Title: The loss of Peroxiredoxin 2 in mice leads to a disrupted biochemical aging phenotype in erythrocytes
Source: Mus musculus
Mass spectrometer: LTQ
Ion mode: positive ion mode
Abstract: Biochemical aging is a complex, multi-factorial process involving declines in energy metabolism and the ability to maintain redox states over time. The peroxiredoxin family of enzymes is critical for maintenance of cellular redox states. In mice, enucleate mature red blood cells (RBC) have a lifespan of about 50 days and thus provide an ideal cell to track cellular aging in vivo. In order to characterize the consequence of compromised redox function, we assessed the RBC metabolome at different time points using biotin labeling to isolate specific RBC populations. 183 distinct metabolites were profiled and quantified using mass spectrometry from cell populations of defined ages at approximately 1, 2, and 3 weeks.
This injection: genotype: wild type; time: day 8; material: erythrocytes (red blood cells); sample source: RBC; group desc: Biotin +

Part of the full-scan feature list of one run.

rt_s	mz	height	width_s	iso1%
296	275.2	1.7e4	11	-
296	654.8	1.4e4	3	-
296	721.4	1.0e4	3	-
296	708.1	9.8e3	4	-
296	673.8	8.9e3	9	-
296	802.6	7.8e3	3	-
296	547.3	6.8e4	2	27
296	393.1	1.1e4	7	-
297	399.3	6.6e4	2	36
297	404.0	5.8e4	2	-
297	403.1	5.5e4	2	-
297	402.1	5.2e4	2	-
297	591.4	5.0e4	2	-
297	209.0	4.8e4	12	-
297	630.2	3.6e4	2	-
297	424.3	1.6e4	2	-
297	525.2	1.5e4	3	-
297	128.3	1.2e4	5	-
297	687.7	1.1e4	4	-
297	593.3	8.3e3	4	-
297	702.3	8.2e3	7	-
297	356.2	4.3e4	2	-
297	357.2	2.8e4	2	-
297	361.2	2.6e4	3	-
297	635.4	2.0e4	4	-
297	473.4	1.9e4	2	-
297	444.1	1.8e4	3	-
297	449.3	1.5e4	3	-
297	674.4	1.3e4	9	-
297	480.4	1.3e4	1	-
297	474.3	1.1e4	5	-
297	545.3	1.1e4	3	-
297	580.2	8.5e3	7	-
298	352.2	5.7e4	2	-
298	329.2	4.5e4	15	-
298	389.2	4.3e4	2	-
298	390.3	2.4e4	5	-
298	518.3	1.8e4	3	52
298	452.3	1.3e4	2	-
298	388.2	4.1e4	2	-
298	351.3	2.9e4	3	-
298	296.2	2.5e4	13	-
298	433.6	1.2e4	6	-
298	707.3	9.2e3	5	-
298	501.4	7.9e3	4	-
299	544.2	1.6e4	4	-
299	486.3	7.7e3	7	-
299	491.6	7.6e3	6	-
299	266.2	1.5e4	8	-
299	706.2	1.0e4	4	-
299	594.0	1.0e4	6	-
299	678.2	9.8e3	3	-
299	501.2	7.9e3	9	-
299	505.4	3.2e4	2	-
299	576.3	2.1e4	3	-
299	835.5	1.2e4	3	-
299	507.2	9.4e3	4	-
299	834.5	9.0e3	7	-
300	394.5	6.7e4	3	-
300	165.0	4.6e4	100	-
300	577.3	1.8e4	6	-
300	525.2	1.7e4	2	-
300	524.1	1.6e4	2	-
300	520.2	1.2e4	6	-
300	523.1	9.7e3	4	-
300	632.2	8.4e3	4	-
300	536.7	7.7e3	5	-
300	596.6	7.6e3	4	-
300	311.2	6.5e4	2	-
300	328.1	5.2e4	2	-
300	333.2	4.4e4	4	-
300	676.4	1.6e4	3	-
300	466.2	1.0e4	7	-
300	637.4	1.0e4	4	-
300	521.1	9.2e3	4	-
300	568.2	8.8e3	3	-
301	327.2	3.5e4	2	-
301	512.3	3.2e4	3	-
301	309.2	2.7e4	3	-
301	500.2	2.4e4	3	-
301	517.3	2.2e4	4	-
301	406.6	1.6e4	3	-
301	465.0	1.1e4	2	-
301	541.5	7.9e3	3	-
301	122.2	7.5e3	14	-
301	583.6	6.9e3	4	-
301	616.0	7.7e3	3	-
302	437.3	3.3e4	3	-
302	430.3	1.0e4	10	-
302	680.6	8.6e3	3	-
302	247.2	3.8e4	3	-
302	646.4	1.4e4	5	-
302	482.2	1.3e4	5	-
302	432.3	1.2e4	15	-
302	618.4	1.1e4	3	-
303	715.1	2.5e4	4	-
303	570.8	1.6e4	1	-
303	458.3	1.3e4	3	-
303	714.1	1.1e4	2	-
303	535.3	8.4e3	6	-
303	154.3	7.0e3	3	-
303	372.3	6.0e4	2	36
303	326.5	5.6e4	2	-
303	690.4	3.1e4	3	47
303	276.1	3.0e4	8	-
303	371.3	2.6e4	2	-
303	688.5	1.9e4	5	-
303	113.2	1.4e4	12	-
303	527.4	1.4e4	5	-
303	582.1	1.3e4	2	-
303	492.0	1.2e4	7	-
303	550.3	1.0e4	6	-
303	465.3	9.3e3	2	-
303	732.3	8.5e3	3	-
303	568.5	8.0e3	4	-
303	510.2	7.5e3	5	-
303	126.2	7.5e3	4	-
303	600.2	5.0e4	2	41
303	605.4	4.8e4	2	42
303	556.2	4.6e4	3	-
303	263.3	4.2e4	3	-
303	644.3	3.9e4	2	50
303	649.4	3.5e4	2	-
303	561.3	3.2e4	5	-
303	688.3	2.6e4	5	-
303	749.3	9.5e3	4	-
304	214.2	4.3e4	3	-
304	523.4	2.0e4	2	-
304	694.5	1.7e4	2	-
304	472.2	1.3e4	3	-
304	652.2	1.1e4	5	-
304	508.2	8.2e3	8	-
304	284.2	6.5e4	2	-
304	398.3	3.5e4	2	-
304	686.3	2.9e4	2	71
304	689.4	1.9e4	5	-
304	436.9	1.7e4	2	-
304	443.4	1.6e4	2	-
304	719.0	1.5e4	2	64
304	379.3	1.5e4	8	-
304	662.6	1.4e4	3	-
304	515.2	1.4e4	5	-
304	695.6	1.4e4	3	-
304	715.6	1.3e4	3	-
304	457.1	1.2e4	2	-
304	509.3	9.7e3	5	-
304	537.3	9.5e3	8	-
304	564.2	9.4e3	5	-
304	651.5	8.8e3	4	-
304	628.5	7.4e3	3	-
305	237.2	6.3e4	2	26
305	285.3	4.8e4	3	-
305	315.2	2.4e4	9	-
305	308.2	1.8e4	8	-
305	546.1	1.8e4	4	-
305	741.4	1.1e4	4	-
305	559.4	1.0e4	4	-
305	552.2	9.6e3	6	-
305	103.2	3.6e4	99	-
305	412.1	3.1e4	7	-
305	364.1	1.4e4	2	-
305	811.2	1.3e4	5	-
305	708.5	1.2e4	4	-
305	532.4	9.3e3	5	-
305	454.1	6.7e4	3	-
305	402.4	6.5e4	3	-
305	453.3	3.1e4	4	-
305	826.5	1.5e4	3	44
305	623.1	1.1e4	3	-
305	638.0	1.1e4	2	-
305	672.6	1.0e4	2	-
305	728.3	1.0e4	8	-
305	491.3	1.0e4	3	-
306	460.1	5.6e4	4	41
306	586.2	3.4e4	2	-
306	516.9	3.2e4	3	-
306	830.7	3.1e4	2	52
306	528.2	3.0e4	6	-
306	477.4	2.9e4	4	-
306	855.9	2.9e4	2	-
306	544.0	2.4e4	2	-
306	222.1	1.7e4	15	-
306	815.8	1.7e4	7	-
306	825.4	1.3e4	7	-
306	522.9	1.2e4	4	-
306	742.3	1.1e4	2	-
306	608.3	1.0e4	9	-
306	774.5	8.3e3	4	-
306	854.2	6.3e4	2	51
306	563.4	2.4e4	4	-
306	613.3	2.3e4	3	-
306	529.2	2.0e4	8	-
306	615.4	1.7e4	5	-
306	530.2	1.7e4	4	-
306	500.2	1.7e4	3	-
306	707.3	1.4e4	4	-
306	740.3	1.3e4	2	-
306	558.3	3.3e4	4	-
306	570.2	1.8e4	2	55
306	858.3	1.8e4	6	-
306	814.8	1.7e4	4	-
306	519.2	1.7e4	10	-
306	853.2	1.7e4	2	-
306	104.2	1.6e4	18	-
306	772.5	1.5e4	2	-
306	551.0	7.0e3	2	-
307	440.2	4.8e4	4	-
307	553.0	3.9e4	2	47
307	309.3	3.5e4	4	-
307	335.2	3.1e4	4	-
307	403.3	2.4e4	4	-
307	828.4	1.8e4	3	-
307	797.9	1.7e4	3	-
307	132.2	1.6e4	4	-
307	575.4	1.6e4	3	-
307	650.5	1.3e4	4	-
307	736.6	1.1e4	7	-
307	622.2	8.9e3	3	-
307	399.3	6.2e4	3	-
307	310.2	3.4e4	2	-
307	273.2	3.3e4	12	-
307	835.9	2.2e4	3	-
307	502.2	1.6e4	3	-
307	444.2	1.6e4	7	-
307	404.2	1.5e4	4	-
307	826.0	1.4e4	6	-
307	540.3	1.4e4	6	-
307	557.3	1.3e4	10	-
307	536.3	1.3e4	3	-
307	606.6	1.1e4	4	-
307	640.4	1.0e4	3	-
307	809.7	9.7e3	4	-
307	818.1	8.2e3	4	-
308	358.4	6.0e4	2	-
308	392.1	4.1e4	6	-
308	312.3	3.5e4	2	-
308	413.2	3.4e4	16	-
308	658.2	2.6e4	3	-
308	462.1	1.3e4	4	-
308	555.3	1.2e4	5	-
308	588.3	1.2e4	4	-
308	734.5	1.1e4	5	-
308	436.0	5.5e4	4	-
308	388.3	5.3e4	3	-
308	660.7	4.4e4	4	46
308	272.2	3.6e4	4	-
308	619.4	3.0e4	2	60
308	659.3	2.0e4	3	-
308	664.6	1.8e4	4	-
308	452.5	1.7e4	5	-
308	723.4	1.6e4	3	-
308	703.4	1.5e4	8	-
308	514.2	1.5e4	8	-
308	625.3	1.5e4	5	-
308	525.2	1.3e4	6	-
308	693.5	1.3e4	8	-
308	784.3	1.3e4	3	-
308	595.1	1.3e4	2	-
308	592.8	7.7e3	3	-
308	631.5	6.9e3	4	-
309	686.0	6.8e4	2	30
309	775.9	4.8e4	2	-
309	369.3	4.7e4	2	-
309	859.1	3.9e4	4	67
309	679.3	3.6e4	2	-
309	680.0	3.5e4	1	-
309	407.4	3.3e4	8	-
309	614.3	3.2e4	4	-
309	610.0	3.0e4	2	-
309	657.0	2.8e4	5	-
309	266.1	2.8e4	3	-
309	678.4	2.7e4	2	-
309	544.9	2.1e4	5	-
309	673.2	1.5e4	3	-
309	642.8	1.4e4	2	-
309	737.6	1.4e4	2	-
309	535.1	1.3e4	3	-
309	539.3	1.2e4	4	-
309	722.7	1.2e4	4	-
309	727.2	8.4e3	8	-
309	607.5	8.1e3	4	-
309	258.1	5.0e4	4	-
309	477.9	4.9e4	4	-
309	306.1	4.8e4	2	-
309	307.1	4.4e4	2	-
309	305.3	3.6e4	2	-
309	271.2	3.5e4	3	-
309	314.2	3.4e4	4	-
309	526.4	2.7e4	4	-
309	406.2	2.6e4	7	-
309	221.2	2.5e4	3	-
309	812.4	2.1e4	6	-
309	616.3	1.9e4	6	-
309	780.4	1.7e4	5	-
309	522.3	1.7e4	3	-
309	534.2	1.6e4	6	-
309	749.5	1.4e4	5	-
309	811.2	1.3e4	3	-
309	802.6	1.1e4	2	-
309	641.0	1.1e4	7	-
309	654.4	1.1e4	6	-
309	538.5	1.0e4	4	-
309	603.2	1.0e4	4	-
309	589.3	8.3e3	4	-
309	292.1	6.5e4	3	-
309	409.2	6.0e4	2	-
309	364.0	4.7e4	2	-
309	328.1	4.4e4	2	-
309	405.0	3.5e4	2	-
309	289.1	3.1e4	5	-
309	669.0	2.5e4	2	-
309	238.1	2.1e4	2	-
309	586.5	1.8e4	2	-
309	482.0	1.6e4	2	-
309	630.3	1.5e4	3	-
309	501.2	1.4e4	4	-
309	832.2	1.2e4	3	-
309	805.5	1.2e4	5	-
309	599.5	1.0e4	3	-
309	134.2	7.3e3	4	-
310	319.3	5.7e4	2	-
310	243.2	4.8e4	2	-
310	259.2	4.6e4	3	-
310	676.7	4.5e4	1	53
310	410.3	4.3e4	9	-
310	695.6	4.3e4	2	44
310	320.2	3.8e4	3	-
310	672.5	3.7e4	2	-
310	505.4	2.9e4	3	-
310	393.2	2.6e4	9	-
310	480.0	2.5e4	3	-
310	703.1	2.0e4	5	-
310	835.3	1.9e4	3	-
310	490.3	1.7e4	9	-
310	485.2	1.5e4	7	-
310	493.3	1.5e4	5	-
310	486.2	1.4e4	8	-
310	481.1	1.4e4	6	-
310	662.4	1.4e4	2	-
310	875.8	1.2e4	3	-
310	572.0	7.7e3	2	-
310	510.1	6.2e4	3	-
310	287.2	4.5e4	2	-
310	718.4	3.1e4	2	64
310	294.2	3.0e4	7	-
310	512.1	2.4e4	3	-
310	495.5	1.8e4	6	-
310	721.7	1.4e4	3	-
310	351.4	5.2e4	4	-
310	350.4	4.7e4	3	-
310	478.8	4.0e4	4	-
310	468.4	3.8e4	1	-
310	621.5	3.2e4	3	52
310	639.4	9.7e3	3	-
310	115.1	8.1e3	3	-
311	350.7	4.1e4	3	-
311	655.4	2.5e4	4	-
311	592.4	2.0e4	2	-
311	789.4	1.4e4	3	-
311	794.2	6.4e4	2	40
311	472.3	5.9e4	3	-
311	477.4	4.8e4	3	-
311	754.3	2.7e4	3	-
311	724.2	2.1e4	1	-
311	562.2	1.9e4	3	-
311	594.6	1.5e4	2	-
311	735.9	1.0e4	4	-
312	342.1	5.3e4	3	-
312	466.0	4.5e4	2	48
312	457.2	2.9e4	4	-
312	220.2	2.9e4	2	-
312	808.5	2.7e4	5	-
312	518.2	2.3e4	7	-
312	767.3	2.1e4	3	-
312	465.2	2.0e4	11	-
312	689.6	1.1e4	3	-
312	884.7	1.0e4	2	-
312	650.0	4.2e4	3	-
312	446.2	3.6e4	4	-
312	663.8	3.4e4	2	58
312	643.7	3.4e4	2	-
312	658.4	3.3e4	3	-
312	178.1	3.0e4	2	-
312	704.4	2.8e4	4	-
312	364.2	2.7e4	2	-
312	735.5	2.3e4	5	-
312	500.3	2.2e4	6	-
312	519.6	2.1e4	3	-
312	773.5	2.1e4	3	72
312	771.5	1.8e4	3	-
312	555.5	1.5e4	5	-
312	788.8	1.5e4	3	-
312	712.6	1.3e4	2	-
312	776.5	6.6e4	2	-
312	675.9	5.3e4	2	-
312	762.6	4.1e4	2	-
312	666.2	3.2e4	2	-
312	533.3	3.1e4	12	-
312	491.4	2.9e4	2	-
312	406.7	2.6e4	3	-
